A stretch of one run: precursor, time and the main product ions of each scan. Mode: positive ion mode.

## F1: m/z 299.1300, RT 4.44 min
161.0631 [303] 199.1199 [236] 200.1282 [139] 214.1113 [265] 216.0977 [132] 227.1039 [258] 227.1199 [369] 228.1188 [192] 229.1398 [173] 244.0648 [136] 253.1717 [502] 255.1377 [136] 257.1100 [167] 260.0332 [153] 260.0552 [143] 263.1425 [164] 281.1611 [999] 282.0422 [213] 282.1678 [130] 283.0582 [166] 284.0667 [165] 285.1610 [340] 286.0515 [566]

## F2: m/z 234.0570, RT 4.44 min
91.0528 [502] 94.0612 [494] 105.0711 [739] 137.8260 [481] 151.0029 [627] 174.0594 [439] 177.1213 [516] 179.0878 [725] 188.0335 [439] 190.0823 [909] 193.0602 [705] 195.1116 [999] 197.0424 [825] 205.0763 [529] 208.0796 [745] 208.1073 [908] 216.1101 [460] 218.0458 [783] 218.1076 [727] 220.0371 [778] 220.0923 [620] 220.1227 [946] 234.0541 [939]

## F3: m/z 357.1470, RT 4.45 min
190.1078 [432] 233.1304 [216] 245.1344 [144] 255.1098 [999] 256.1136 [243] 260.1866 [858] 261.1988 [837] 274.1037 [713] 274.1830 [161] 275.0999 [144] 290.1613 [340] 293.1875 [144] 302.1029 [298] 303.1611 [140] 313.0980 [215] 313.1152 [159] 318.0595 [201] 330.0941 [199] 332.1243 [327] 338.1195 [153] 339.1967 [271] 339.2166 [227] 340.2383 [172] 340.2520 [183] 341.1115 [169] 341.2579 [149] 343.2346 [537]

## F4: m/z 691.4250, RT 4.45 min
146.0538 [373] 160.1348 [647] 211.1477 [544] 286.1693 [471] 297.0760 [614] 300.1029 [663] 307.0917 [404] 357.1648 [499] 357.1842 [744] 372.0757 [789] 380.1915 [999] 412.0891 [454] 432.1340 [408] 441.6754 [393] 446.1028 [559] 480.1826 [461] 535.2110 [440] 577.1993 [561] 578.1511 [435] 580.1343 [878] 589.1923 [483] 618.2443 [390] 627.3397 [419] 662.2454 [384] 673.3794 [653] 674.2200 [396] 674.3636 [378] 675.1812 [595]

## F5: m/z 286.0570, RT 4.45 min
116.0604 [354] 205.0469 [999] 206.0451 [357] 211.0721 [305] 218.0405 [310] 227.1099 [377] 229.1298 [425] 233.1360 [327] 240.0704 [388] 245.0958 [654] 247.0528 [529] 248.0279 [296] 254.0414 [391] 255.0528 [308] 258.0510 [763] 258.0761 [423] 267.0734 [426] 268.1500 [442] 269.1462 [449] 270.1147 [549] 271.0579 [333]

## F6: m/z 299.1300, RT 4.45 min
198.1054 [484] 239.1367 [303] 240.0843 [389] 241.0978 [423] 257.0795 [720] 257.1175 [367] 258.0511 [374] 260.0973 [479] 265.1528 [743] 267.1495 [334] 271.0642 [482] 280.2629 [352] 281.0940 [376] 281.1466 [999] 281.1814 [706] 282.0497 [357] 283.1669 [559] 284.0518 [383] 285.1584 [649] 285.2014 [313] 286.0504 [719]

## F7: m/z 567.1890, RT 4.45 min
86.0972 [261] 120.0818 [711] 180.0612 [151] 194.1190 [426] 233.1559 [204] 233.1723 [210] 299.0601 [172] 311.0889 [184] 331.0656 [192] 352.1002 [219] 369.0962 [153] 371.0676 [199] 371.1012 [155] 395.1294 [227] 427.0856 [209] 427.1017 [258] 429.0707 [367] 443.0927 [358] 459.1157 [323] 471.0830 [592] 472.0851 [207] 503.1075 [999] 504.1121 [395] 507.0947 [191] 535.1342 [611] 537.1279 [228] 549.3277 [222] 550.2661 [178]

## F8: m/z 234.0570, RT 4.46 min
144.0789 [467] 163.0820 [545] 164.0756 [304] 173.1012 [372] 174.0565 [313] 175.0730 [510] 192.0945 [359] 193.0211 [430] 193.0997 [608] 194.0326 [333] 195.9235 [361] 196.0222 [482] 202.0630 [478] 205.0999 [999] 207.0741 [554] 208.0889 [371] 215.0904 [568] 218.0406 [413] 218.0616 [325] 218.0999 [729] 219.0245 [621] 219.1175 [484] 220.0701 [377] 220.0983 [719] 221.0941 [364] 234.0598 [996]

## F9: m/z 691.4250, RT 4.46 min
120.0778 [692] 135.0406 [732] 140.0699 [689] 248.0911 [999] 280.1413 [652] 293.0784 [615] 320.1852 [611] 329.1288 [548] 361.2025 [615] 372.0698 [658] 373.0753 [523] 392.1121 [751] 396.1557 [597] 409.2740 [730] 409.3075 [977] 448.2021 [640] 459.1487 [677] 464.2234 [640] 504.0804 [998] 542.3475 [683] 547.3085 [677] 580.1435 [919] 617.2442 [529] 649.2532 [665] 674.2986 [677] 674.4652 [591] 675.1823 [734] 676.3627 [554]

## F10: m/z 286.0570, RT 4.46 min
136.1131 [169] 163.0375 [483] 177.0585 [240] 180.0672 [297] 185.0633 [221] 195.1185 [235] 200.0196 [306] 205.0385 [373] 205.0514 [999] 219.0616 [287] 227.1168 [393] 229.0510 [189] 230.1102 [228] 240.1811 [191] 241.0502 [187] 243.0669 [246] 243.0990 [197] 245.0815 [390] 257.0816 [379] 258.0491 [238] 258.0826 [201] 259.0593 [194] 259.1462 [192] 267.0710 [399] 267.1522 [226] 269.1323 [178] 271.1011 [181] 272.0572 [280]

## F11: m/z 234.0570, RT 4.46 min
129.0688 [318] 131.0906 [382] 134.0898 [318] 138.0965 [386] 142.1197 [795] 166.0889 [511] 174.0687 [628] 177.0905 [356] 178.0511 [306] 178.0766 [447] 191.0684 [736] 192.0943 [345] 193.0174 [422] 193.0975 [883] 195.0736 [389] 195.1151 [677] 202.0600 [664] 207.0824 [369] 210.0809 [367] 215.1167 [562] 217.0311 [335] 217.0545 [342] 218.1032 [370] 219.0177 [348] 219.1181 [999] 220.0630 [339] 220.1219 [539] 221.1366 [306]

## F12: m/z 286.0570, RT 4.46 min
163.0411 [209] 180.0658 [206] 185.0219 [292] 205.0486 [999] 227.1048 [280] 227.1221 [393] 233.0928 [231] 242.1336 [276] 243.0633 [260] 243.1448 [218] 260.1218 [315] 267.0728 [397] 267.1454 [266] 267.1706 [274] 269.0836 [203] 269.1264 [204] 270.0410 [219] 270.1319 [338] 271.0619 [244] 271.1004 [258] 272.0949 [265] 272.1583 [218]

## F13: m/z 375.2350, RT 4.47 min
204.1253 [273] 231.1857 [401] 259.1872 [85] 271.2167 [589] 272.2177 [112] 274.2026 [404] 275.2088 [417] 276.2104 [112] 280.0716 [77] 301.1866 [82] 303.1689 [101] 304.1788 [246] 305.1807 [81] 309.0862 [83] 318.0654 [166] 319.1891 [120] 333.1194 [80] 333.1712 [121] 337.1961 [502] 343.1642 [212] 343.2373 [999] 344.2366 [351] 344.2513 [124] 347.1337 [99] 358.1247 [147] 361.1656 [359] 361.1844 [177] 362.1820 [87]

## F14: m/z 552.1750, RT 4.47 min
140.0717 [132] 184.0742 [46] 248.0916 [331] 275.1152 [47] 296.0706 [65] 297.0794 [70] 309.0754 [58] 323.0540 [97] 323.0922 [44] 324.0635 [186] 325.0700 [117] 339.0809 [117] 349.0702 [51] 352.0777 [52] 366.0682 [75] 367.0818 [999] 368.0795 [156] 394.0787 [61] 395.0760 [280] 396.0740 [85] 492.1238 [79] 493.2265 [48] 506.1389 [65] 523.2017 [47] 534.1724 [87] 535.1742 [332] 536.1218 [41] 536.1849 [70]

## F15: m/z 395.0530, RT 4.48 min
231.1076 [69] 239.1083 [102] 253.0918 [70] 267.0516 [75] 269.0815 [107] 283.0696 [88] 295.0588 [201] 297.0713 [210] 299.0935 [76] 308.0628 [78] 309.0677 [86] 321.0770 [125] 323.0542 [132] 324.0593 [393] 325.0722 [172] 327.0823 [86] 339.0877 [180] 349.0658 [82] 351.0870 [174] 352.0757 [107] 352.1085 [97] 366.0692 [94] 367.0792 [999] 368.0827 [370] 377.0645 [76]

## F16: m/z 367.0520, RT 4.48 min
105.0691 [327] 210.1294 [803] 244.1907 [511] 256.1300 [442] 265.0964 [341] 289.1039 [342] 295.0583 [807] 296.0661 [699] 297.0793 [770] 300.1848 [398] 315.0491 [879] 321.0753 [745] 322.0828 [329] 323.0491 [449] 323.0895 [378] 324.0591 [999] 325.0723 [482] 338.0927 [420] 339.0912 [854] 340.0911 [335] 341.0982 [745] 349.0829 [863] 349.1765 [335] 350.2381 [848] 351.0947 [426] 351.1938 [520]

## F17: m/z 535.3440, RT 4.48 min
109.1054 [76] 140.0707 [75] 177.0521 [96] 235.1399 [98] 236.1474 [999] 237.1490 [151] 323.0919 [77] 339.0938 [90] 343.2410 [92] 344.2313 [74] 358.1245 [87] 367.0803 [74] 381.1423 [149] 395.1782 [77] 397.2647 [154] 432.1662 [76] 435.0649 [89] 449.1323 [77] 472.1419 [79] 490.1166 [138] 490.1926 [107] 495.2604 [134] 517.1393 [87] 518.3118 [135] 519.1478 [89] 519.1801 [105] 520.1283 [121] 520.2901 [71]

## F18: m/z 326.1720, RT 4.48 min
212.1402 [139] 227.1539 [324] 241.1719 [174] 242.1782 [574] 244.0605 [253] 245.2021 [99] 258.1351 [79] 273.1600 [629] 274.1645 [97] 280.2629 [999] 281.2651 [159] 293.1916 [102] 298.1030 [83] 300.0531 [203] 301.0586 [116] 307.1288 [81] 308.1376 [97] 308.2604 [210] 309.0816 [240] 309.1876 [112] 310.0828 [104] 310.1059 [100] 311.1996 [97] 314.1989 [825] 315.2035 [107]

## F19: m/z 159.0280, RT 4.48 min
105.0713 [661] 108.0494 [360] 132.0864 [999] 133.0796 [406] 133.0920 [336] 143.0556 [361] 144.0552 [381] 145.0672 [512] 156.9933 [420] 157.0694 [835]

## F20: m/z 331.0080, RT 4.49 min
203.1095 [72] 220.0576 [106] 232.0976 [999] 233.0731 [84] 233.1023 [191] 248.0013 [87] 249.1215 [842] 251.0944 [104] 252.9940 [70] 259.1305 [131] 271.2188 [553] 273.1455 [70] 274.1044 [92] 274.1573 [75] 275.0801 [129] 275.0982 [168] 285.1609 [138] 290.0956 [74] 302.1025 [126] 312.0889 [80] 313.0895 [81] 314.0512 [97] 315.0534 [109] 315.0714 [69] 315.0971 [71] 315.1569 [72] 315.2005 [218] 316.0799 [89]

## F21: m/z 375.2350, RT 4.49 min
173.1304 [221] 260.1880 [238] 271.2201 [312] 274.1678 [306] 275.2111 [194] 301.2235 [294] 302.1192 [229] 304.1756 [192] 305.1409 [185] 314.1536 [278] 319.1823 [270] 333.0641 [327] 333.1791 [172] 335.1178 [196] 337.1949 [300] 342.1021 [303] 343.1039 [223] 343.2348 [999] 346.1157 [207] 357.2156 [389] 358.1968 [171]

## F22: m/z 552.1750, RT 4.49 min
140.0715 [243] 184.0718 [285] 248.0882 [683] 308.0871 [369] 324.0645 [270] 339.0721 [206] 351.0880 [352] 354.1074 [285] 365.0992 [209] 367.0808 [966] 368.0883 [280] 393.1574 [209] 395.0684 [218] 395.0857 [238] 396.0798 [301] 410.1241 [240] 440.2122 [385] 441.1638 [371] 455.1789 [380] 476.0931 [269] 492.1234 [471] 523.2039 [999] 534.1442 [227] 535.1788 [572] 535.2802 [244] 536.1310 [264] 536.1719 [243] 537.1809 [217]

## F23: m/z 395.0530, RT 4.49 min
240.0752 [99] 253.0934 [410] 253.1936 [196] 257.0932 [216] 272.0903 [382] 281.0956 [117] 282.0828 [212] 283.0717 [112] 283.0885 [82] 295.0903 [249] 297.0636 [95] 299.1050 [246] 311.0789 [89] 321.0701 [87] 324.0607 [130] 337.1833 [90] 354.1705 [87] 355.1648 [999] 356.1623 [255] 365.0308 [81] 367.0775 [467] 368.0870 [127] 377.0801 [93] 378.1376 [129] 381.0992 [110]

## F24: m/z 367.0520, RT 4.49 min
91.0527 [228] 132.0777 [190] 157.0985 [141] 184.0726 [252] 210.1307 [702] 211.1316 [167] 216.0966 [151] 228.1369 [321] 238.1218 [715] 243.0879 [192] 256.1313 [999] 269.0839 [235] 278.1066 [205] 309.0728 [206] 311.0568 [178] 315.0503 [260] 323.0791 [138] 324.0599 [209] 333.0829 [265] 339.0785 [201] 340.1076 [266] 341.0797 [327] 341.1023 [379] 349.0715 [226] 350.1131 [153] 350.2200 [155] 351.0695 [275] 352.0835 [261]

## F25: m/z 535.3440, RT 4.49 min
198.0872 [78] 236.1488 [999] 237.1534 [264] 246.0769 [86] 286.1868 [89] 310.0945 [103] 321.1814 [99] 322.1220 [81] 349.0705 [90] 397.2633 [729] 397.2816 [226] 398.2714 [200] 423.2445 [133] 431.1271 [96] 436.0861 [130] 446.1486 [94] 458.1445 [119] 460.1377 [106] 475.2449 [81] 518.1608 [95] 518.2601 [136] 518.3275 [101] 519.3566 [116] 520.3588 [106] 521.2646 [131]

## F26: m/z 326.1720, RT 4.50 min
173.1026 [94] 209.1262 [65] 216.0311 [52] 241.0816 [55] 242.1749 [104] 244.0594 [60] 264.2745 [51] 273.1544 [157] 280.2632 [999] 281.2665 [186] 283.2116 [51] 286.1681 [53] 297.0859 [150] 300.0497 [147] 301.1492 [67] 301.1646 [66] 302.1033 [54] 308.2574 [192] 309.0715 [93] 309.1835 [125] 310.0690 [103] 310.1014 [51] 310.2658 [113] 311.0922 [64] 311.1130 [71] 314.2036 [85]

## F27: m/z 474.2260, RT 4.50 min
109.0619 [242] 137.1028 [298] 241.1591 [254] 273.1195 [309] 279.1409 [242] 281.1299 [331] 292.1322 [342] 295.0496 [249] 300.1214 [249] 360.1468 [250] 376.1310 [266] 382.2431 [271] 413.2001 [400] 415.0917 [266] 429.2100 [250] 432.0728 [348] 432.1851 [431] 439.2846 [447] 455.2845 [457] 457.2231 [999] 457.2954 [777] 458.2119 [420] 458.2790 [665] 459.1756 [313] 474.2265 [850]

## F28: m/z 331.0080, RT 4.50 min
95.0856 [70] 118.1203 [86] 176.0659 [101] 226.1798 [67] 232.0979 [999] 232.1987 [98] 233.1053 [172] 248.0025 [68] 249.1226 [746] 249.1366 [200] 250.1252 [72] 260.1513 [79] 271.0943 [53] 271.2161 [179] 272.0864 [63] 272.2213 [55] 288.1472 [80] 290.0729 [54] 296.2604 [67] 297.1497 [66] 302.1576 [53] 313.1910 [68] 314.2713 [184] 315.1683 [996] 316.0858 [84] 316.1733 [258]

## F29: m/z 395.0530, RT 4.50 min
145.1030 [190] 215.0819 [247] 240.0679 [252] 253.1006 [187] 253.1955 [819] 254.0924 [180] 257.0966 [202] 266.0487 [219] 272.0907 [305] 281.2166 [145] 282.0791 [481] 283.0727 [423] 295.0599 [148] 296.0648 [289] 297.0792 [162] 299.1051 [509] 323.0505 [218] 323.0894 [155] 324.0595 [337] 339.0878 [158] 350.2156 [153] 355.1631 [801] 366.0693 [157] 367.0809 [999] 368.0851 [338] 369.0891 [261] 377.2018 [265] 377.2926 [154]

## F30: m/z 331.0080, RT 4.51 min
201.1259 [21] 232.0957 [191] 233.0988 [24] 243.1188 [21] 245.1263 [23] 249.1235 [99] 257.1281 [38] 269.1643 [42] 271.2151 [58] 272.0919 [28] 285.1689 [21] 297.1577 [56] 298.1638 [27] 302.0977 [22] 303.0726 [33] 303.1370 [27] 313.1551 [25] 314.1469 [26] 314.2664 [39] 315.1705 [999] 316.0816 [46] 316.1734 [152]

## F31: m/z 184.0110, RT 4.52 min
100.9567 [45] 109.0305 [25] 123.0433 [63] 126.0303 [57] 140.0495 [32] 141.0551 [436] 142.0567 [23] 154.0271 [123] 155.0712 [42] 166.0475 [23] 169.0493 [999] 170.0441 [22] 170.0554 [68]

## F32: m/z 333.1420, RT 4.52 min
234.1109 [51] 245.1222 [24] 251.1383 [72] 269.1648 [45] 291.0721 [48] 297.1595 [82] 298.1647 [21] 315.1703 [999] 316.1720 [180] 317.1783 [31] 318.0753 [77] 319.0605 [51]

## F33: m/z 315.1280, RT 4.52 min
115.0511 [108] 214.1145 [120] 226.1417 [130] 232.9924 [105] 235.0254 [121] 243.1106 [235] 256.0552 [171] 258.1515 [112] 266.2525 [142] 268.2657 [111] 269.1658 [377] 269.1945 [128] 271.1849 [114] 272.1640 [142] 273.1196 [103] 275.1025 [149] 278.2505 [260] 284.2567 [314] 285.0188 [225] 296.1861 [178] 296.2582 [334] 297.0682 [119] 297.1563 [437] 297.1740 [185] 299.2059 [131] 300.0437 [999] 301.0455 [136] 315.1236 [155]

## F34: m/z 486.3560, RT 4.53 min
201.1042 [36] 204.0996 [55] 225.1299 [24] 326.2699 [38] 370.1439 [34] 380.1487 [38] 380.2312 [27] 441.1422 [25] 444.1509 [27] 447.1541 [34] 451.2504 [28] 467.2509 [32] 467.3283 [26] 467.3535 [24] 468.2623 [30] 468.3482 [43] 469.2054 [30] 469.2679 [64] 470.1858 [30] 470.3553 [25] 471.1941 [24] 471.2113 [27] 486.3571 [999]

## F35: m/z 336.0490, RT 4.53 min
95.0491 [65] 234.1121 [999] 235.1150 [242] 240.0746 [69] 251.1398 [986] 252.1201 [68] 252.1403 [202] 263.0684 [72] 265.1474 [102] 276.0527 [79] 290.1392 [76] 291.0677 [80] 293.0689 [111] 295.0617 [149] 297.0713 [73] 307.2021 [89] 308.0992 [60] 310.0823 [141] 311.0840 [79] 318.0631 [97] 318.0775 [197] 319.0631 [258] 320.0618 [76] 321.0735 [82] 322.0715 [84]

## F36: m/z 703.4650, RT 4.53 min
86.0978 [854] 120.0786 [515] 143.0807 [420] 154.0846 [372] 178.0588 [328] 180.0512 [451] 195.0659 [297] 199.1819 [322] 227.1819 [279] 240.0602 [328] 248.0919 [782] 253.1946 [999] 287.1114 [335] 331.0838 [678] 355.0674 [274] 402.0796 [303] 445.2915 [399] 459.1051 [297] 479.2106 [281] 533.1039 [297] 564.1459 [328] 586.2157 [464] 588.1698 [282] 641.2373 [397] 643.2428 [673] 670.3355 [363] 684.2715 [288] 686.2750 [326]

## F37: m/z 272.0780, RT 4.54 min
135.0418 [22] 143.0867 [30] 163.0779 [30] 172.1047 [52] 174.0951 [26] 199.1211 [62] 200.1296 [59] 202.0819 [21] 227.1817 [22] 229.0903 [28] 230.1143 [44] 234.1136 [999] 235.1148 [42] 241.0921 [22] 244.1276 [25] 252.1225 [43] 253.0874 [27] 253.2012 [42] 254.0406 [62] 255.0595 [59] 257.0091 [103] 257.1060 [65] 258.1385 [24]

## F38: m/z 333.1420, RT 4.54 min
234.1118 [995] 235.1141 [140] 251.1394 [999] 252.1193 [21] 252.1407 [128] 291.0691 [24] 315.1685 [153]

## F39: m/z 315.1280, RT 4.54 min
121.1002 [81] 178.0540 [94] 226.1402 [76] 245.1339 [52] 255.2348 [51] 260.0885 [60] 266.2475 [436] 267.2458 [67] 268.2631 [275] 269.2633 [124] 272.0604 [62] 274.0956 [203] 274.1115 [122] 275.0956 [50] 278.2473 [609] 279.2235 [58] 279.2503 [188] 284.2581 [488] 285.2670 [165] 296.1706 [52] 296.1863 [280] 296.2587 [999] 297.1866 [59] 297.2627 [381] 299.0795 [66] 300.0378 [52]

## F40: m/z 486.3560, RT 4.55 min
116.0676 [87] 160.0969 [99] 229.0819 [122] 231.1888 [281] 232.1825 [128] 251.0876 [138] 259.1300 [90] 285.0548 [84] 331.1579 [88] 347.9041 [106] 376.1163 [100] 391.0445 [150] 427.1443 [158] 440.2628 [88] 446.1378 [136] 453.2884 [93] 455.0810 [87] 455.2894 [103] 468.3322 [88] 470.1157 [94] 471.3237 [93] 486.3552 [999]

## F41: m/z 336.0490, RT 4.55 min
234.1124 [999] 235.1177 [188] 236.1095 [35] 236.1212 [27] 251.1387 [875] 252.1180 [55] 252.1423 [244] 253.1422 [26] 295.0602 [41] 295.0734 [22] 297.0805 [25] 306.0658 [21] 317.1837 [29] 318.1847 [34] 319.0463 [22] 319.0882 [22] 321.1044 [41]

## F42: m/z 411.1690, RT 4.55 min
95.0464 [123] 118.0874 [146] 157.1000 [237] 250.1059 [194] 251.1078 [379] 253.1959 [999] 269.1827 [126] 271.2049 [409] 280.0641 [121] 299.0833 [133] 343.1252 [145] 351.1308 [169] 353.0739 [163] 356.0870 [146] 366.1074 [136] 369.0981 [132] 373.0807 [124] 382.1591 [152] 383.0934 [151] 392.1101 [189] 393.1841 [338] 394.2774 [164] 395.1404 [133]

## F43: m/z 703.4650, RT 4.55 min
86.0949 [848] 120.0798 [827] 135.0466 [397] 159.0898 [511] 192.0565 [412] 217.1340 [495] 237.2944 [363] 248.0907 [646] 250.1051 [340] 261.1535 [510] 271.2121 [431] 272.1728 [556] 289.1088 [401] 334.2540 [367] 398.2790 [371] 404.2556 [999] 420.1123 [344] 454.1192 [525] 512.3189 [600] 545.3281 [530] 577.1326 [348] 593.1722 [568] 626.3511 [340] 684.3661 [434] 685.2719 [404] 686.1799 [443] 687.2581 [431] 687.3951 [355]

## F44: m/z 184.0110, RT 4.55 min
97.9692 [425] 100.9584 [978] 102.9540 [372] 117.0295 [199] 123.0117 [219] 127.0333 [234] 129.0609 [336] 129.0737 [841] 141.0566 [617] 141.9897 [999] 142.9310 [255] 143.9293 [366] 153.0749 [540] 154.0244 [320] 155.0475 [279] 155.0743 [256] 155.0880 [258] 156.0867 [203] 157.0987 [295] 165.0694 [500] 166.0468 [922] 167.0625 [225] 168.0059 [250] 168.0830 [610] 168.0923 [256] 169.0490 [953] 169.0686 [389] 169.0999 [226]

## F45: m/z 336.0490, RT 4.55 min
105.0725 [25] 135.0288 [26] 190.0877 [24] 224.0344 [27] 234.1126 [999] 235.1147 [287] 236.1233 [32] 240.0714 [40] 251.1390 [902] 252.1415 [250] 258.1512 [32] 265.1159 [37] 274.1472 [57] 292.1477 [29] 293.1952 [25] 294.0896 [25] 294.1174 [52] 295.1088 [25] 297.0808 [26] 308.0959 [26] 310.0749 [24] 317.1891 [103] 318.1049 [50] 319.1850 [29] 321.0890 [29]

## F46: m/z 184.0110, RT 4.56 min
83.0924 [330] 94.0703 [241] 100.9554 [999] 118.9653 [214] 123.0468 [299] 141.0542 [718] 141.0680 [287] 141.9863 [366] 142.0632 [271] 142.0754 [265] 143.0522 [397] 143.0866 [192] 154.0773 [254] 155.0805 [876] 155.0910 [223] 156.0860 [187] 157.0662 [227] 157.0971 [196] 158.0710 [254] 159.1116 [223] 166.0526 [428] 166.0664 [216] 168.0924 [641] 169.0499 [966] 169.0708 [276] 169.0904 [391] 170.0613 [461] 170.1058 [250]

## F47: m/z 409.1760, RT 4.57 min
84.0824 [37] 86.0957 [100] 111.0540 [41] 139.0395 [44] 141.1027 [74] 167.0343 [169] 182.0439 [33] 190.0475 [65] 204.1012 [49] 222.1110 [69] 232.0961 [203] 233.0991 [29] 234.1115 [40] 243.1775 [25] 250.1068 [999] 251.1109 [128] 253.1906 [33] 278.1013 [30] 296.1123 [650] 297.1156 [94] 363.1928 [349] 364.1935 [81] 369.2196 [29] 391.1828 [53] 391.2925 [31] 392.1091 [132] 392.2045 [28] 393.2754 [35]

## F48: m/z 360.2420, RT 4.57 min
241.2169 [169] 245.1967 [66] 266.2511 [214] 278.2478 [659] 279.2542 [67] 280.2612 [136] 284.2559 [116] 288.0878 [74] 289.2134 [80] 290.0635 [80] 295.2243 [88] 295.6944 [75] 296.2588 [999] 297.2602 [331] 300.2555 [60] 306.2442 [89] 307.2255 [106] 314.2688 [603] 315.2711 [80] 318.0567 [284] 324.2518 [258] 326.0990 [81] 332.1134 [63] 342.0928 [77] 342.2626 [762] 343.2708 [133] 345.1369 [95] 345.1649 [98]

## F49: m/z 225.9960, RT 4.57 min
124.8977 [64] 137.0301 [150] 143.0777 [90] 164.0192 [111] 165.0236 [999] 166.0240 [100] 172.0994 [97] 173.1069 [107] 179.0710 [78] 182.0312 [85] 182.0745 [138] 183.0578 [131] 183.1156 [121] 184.0503 [72] 185.0968 [77] 193.0202 [175] 195.9966 [120] 196.0103 [439] 198.0671 [70] 199.1109 [78] 207.0312 [113] 208.0027 [142] 208.0571 [63] 210.0205 [181] 211.0313 [479] 211.0457 [203] 211.1117 [138]

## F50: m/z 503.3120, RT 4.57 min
116.0753 [8] 166.0530 [7] 221.1161 [14] 246.0533 [10] 259.0923 [7] 281.1530 [33] 323.1640 [11] 330.0509 [7] 331.0854 [15] 346.1314 [7] 355.0508 [7] 372.0688 [11] 384.1352 [10] 411.1411 [7] 417.1149 [7] 421.1938 [9] 432.0529 [13] 433.1496 [9] 458.1534 [9] 460.1323 [7] 460.1617 [8] 474.2899 [11] 486.1257 [9] 486.3116 [7] 488.2899 [10] 503.3103 [999]

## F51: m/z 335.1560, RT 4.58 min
145.0287 [311] 159.1171 [269] 186.1291 [284] 194.0634 [271] 195.0590 [329] 196.2507 [274] 224.0365 [629] 232.1351 [369] 234.1134 [486] 235.9205 [591] 240.0665 [765] 251.1387 [999] 258.1855 [313] 262.1329 [274] 276.9634 [561] 280.0672 [415] 288.0696 [284] 291.0685 [371] 295.2074 [270] 297.1410 [269] 307.1726 [482] 308.1277 [400] 309.0785 [392] 316.0614 [517] 316.1202 [271] 317.1850 [944] 319.1711 [600] 335.1608 [464]

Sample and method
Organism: Lecanicillium psalliotae
Acquired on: Xevo TQ MS
Medium: oats
Strain: H35
Project: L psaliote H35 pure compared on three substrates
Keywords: Hyperparasite fungi
Repository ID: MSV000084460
